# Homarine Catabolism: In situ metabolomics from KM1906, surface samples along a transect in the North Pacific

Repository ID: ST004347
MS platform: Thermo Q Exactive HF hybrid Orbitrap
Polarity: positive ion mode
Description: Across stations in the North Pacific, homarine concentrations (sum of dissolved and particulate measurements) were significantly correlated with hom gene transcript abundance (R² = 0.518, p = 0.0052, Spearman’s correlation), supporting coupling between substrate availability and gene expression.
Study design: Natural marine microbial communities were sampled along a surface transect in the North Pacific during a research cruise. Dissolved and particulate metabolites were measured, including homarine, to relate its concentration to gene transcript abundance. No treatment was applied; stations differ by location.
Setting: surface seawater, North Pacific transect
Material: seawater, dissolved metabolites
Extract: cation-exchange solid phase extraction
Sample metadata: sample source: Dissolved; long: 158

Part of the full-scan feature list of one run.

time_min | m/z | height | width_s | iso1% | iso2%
2.21 | 213.149 | 2.0e4 | 22 | - | -
2.23 | 441.234 | 7.5e4 | 5 | - | -
2.23 | 169.098 | 6.8e4 | 6 | - | -
2.23 | 362.170 | 6.7e4 | 6 | - | -
2.23 | 225.135 | 6.3e4 | 6 | - | -
2.23 | 266.081 | 5.8e4 | 5 | - | -
2.23 | 171.102 | 5.3e4 | 6 | - | -
2.23 | 137.071 | 5.1e4 | 8 | - | -
2.23 | 377.159 | 4.9e4 | 4 | - | -
2.23 | 188.128 | 4.8e4 | 16 | - | -
2.23 | 136.039 | 4.8e4 | 6 | - | -
2.23 | 210.113 | 4.6e4 | 6 | - | -
2.23 | 172.076 | 4.6e4 | 4 | - | -
2.23 | 142.086 | 4.5e4 | 15 | - | -
2.23 | 155.082 | 4.2e4 | 6 | - | -
2.23 | 220.097 | 4.2e4 | 7 | - | -
2.23 | 163.087 | 3.8e4 | 15 | - | -
2.23 | 193.097 | 3.6e4 | 13 | - | -
2.23 | 262.144 | 3.5e4 | 14 | - | -
2.23 | 244.264 | 3.4e4 | 20 | - | -
2.23 | 249.095 | 3.4e4 | 7 | - | -
2.23 | 234.170 | 3.3e4 | 4 | - | -
2.23 | 208.133 | 3.3e4 | 16 | - | -
2.23 | 234.113 | 3.2e4 | 8 | - | -
2.23 | 216.123 | 3.2e4 | 12 | - | -
2.23 | 199.133 | 3.2e4 | 8 | - | -
2.23 | 124.112 | 2.9e4 | 42 | - | -
2.23 | 149.071 | 2.8e4 | 7 | - | -
2.23 | 178.086 | 2.8e4 | 20 | - | -
2.23 | 140.082 | 2.8e4 | 14 | - | -
2.23 | 141.055 | 2.8e4 | 4 | - | -
2.23 | 167.118 | 2.6e4 | 8 | - | -
2.23 | 99.045 | 2.4e4 | 6 | - | -
2.23 | 115.087 | 2.4e4 | 12 | - | -
2.23 | 428.276 | 2.1e4 | 31 | - | -
2.23 | 262.165 | 2.0e4 | 23 | - | -
2.23 | 250.144 | 1.8e4 | 7 | - | -
2.23 | 226.108 | 1.7e4 | 12 | - | -
2.24 | 200.128 | 7.1e4 | 7 | - | -
2.24 | 98.061 | 7.0e4 | 5 | - | -
2.24 | 186.113 | 6.7e4 | 6 | - | -
2.24 | 181.097 | 6.6e4 | 6 | - | -
2.24 | 147.055 | 6.5e4 | 8 | - | -
2.24 | 211.108 | 6.3e4 | 8 | - | -
2.24 | 153.085 | 5.1e4 | 3 | - | -
2.24 | 254.046 | 4.9e4 | 4 | - | -
2.24 | 224.128 | 4.8e4 | 5 | - | -
2.24 | 196.097 | 4.8e4 | 5 | - | -
2.24 | 232.155 | 4.8e4 | 5 | - | -
2.24 | 249.124 | 4.7e4 | 7 | - | -
2.24 | 212.128 | 4.7e4 | 6 | - | -
2.24 | 197.129 | 4.6e4 | 6 | - | -
2.24 | 306.181 | 4.5e4 | 5 | - | -
2.24 | 167.082 | 4.4e4 | 6 | - | -
2.24 | 193.134 | 4.4e4 | 33 | - | -
2.24 | 169.086 | 4.1e4 | 6 | - | -
2.24 | 264.181 | 4.0e4 | 5 | - | -
2.24 | 182.118 | 3.9e4 | 38 | - | -
2.24 | 133.086 | 3.9e4 | 5 | - | -
2.24 | 225.123 | 3.8e4 | 10 | - | -
2.24 | 170.154 | 3.8e4 | 3 | - | -
2.24 | 192.102 | 3.8e4 | 6 | - | -
2.24 | 179.082 | 3.8e4 | 7 | - | -
2.24 | 205.097 | 3.7e4 | 5 | - | -
2.24 | 150.092 | 3.7e4 | 44 | - | -
2.24 | 237.124 | 3.7e4 | 7 | - | -
2.24 | 198.113 | 3.6e4 | 29 | - | -
2.24 | 236.128 | 3.6e4 | 8 | - | -
2.24 | 214.144 | 3.6e4 | 16 | - | -
2.24 | 251.139 | 3.4e4 | 7 | - | -
2.24 | 228.123 | 3.4e4 | 12 | - | -
2.24 | 206.118 | 3.3e4 | 8 | - | -
2.24 | 204.123 | 3.2e4 | 8 | - | -
2.24 | 141.102 | 3.1e4 | 7 | - | -
2.24 | 159.113 | 3.0e4 | 7 | - | -
2.24 | 254.139 | 3.0e4 | 8 | - | -
2.24 | 363.175 | 3.0e4 | 7 | - | -
2.24 | 265.118 | 2.9e4 | 6 | - | -
2.24 | 184.097 | 2.9e4 | 11 | - | -
2.24 | 157.097 | 2.9e4 | 61 | - | -
2.24 | 141.091 | 2.8e4 | 8 | - | -
2.24 | 264.160 | 2.8e4 | 31 | - | -
2.24 | 207.113 | 2.8e4 | 21 | - | -
2.24 | 316.285 | 2.7e4 | 8 | - | -
2.24 | 134.072 | 2.6e4 | 8 | - | -
2.24 | 223.145 | 2.5e4 | 5 | - | -
2.24 | 242.139 | 2.4e4 | 8 | - | -
2.24 | 265.155 | 2.3e4 | 7 | - | -
2.24 | 227.636 | 2.3e4 | 14 | - | -
2.24 | 316.165 | 2.2e4 | 19 | - | -
2.24 | 256.154 | 2.2e4 | 6 | - | -
2.24 | 234.134 | 2.1e4 | 14 | - | -
2.24 | 199.108 | 2.1e4 | 7 | - | -
2.24 | 199.097 | 1.8e4 | 7 | - | -
2.24 | 242.175 | 1.8e4 | 5 | - | -
2.26 | 315.301 | 7.2e4 | 9 | - | -
2.26 | 256.166 | 6.7e4 | 6 | - | -
2.26 | 230.970 | 6.1e4 | 7 | - | -
2.26 | 271.997 | 5.2e4 | 7 | - | -
2.26 | 202.144 | 5.0e4 | 11 | - | -
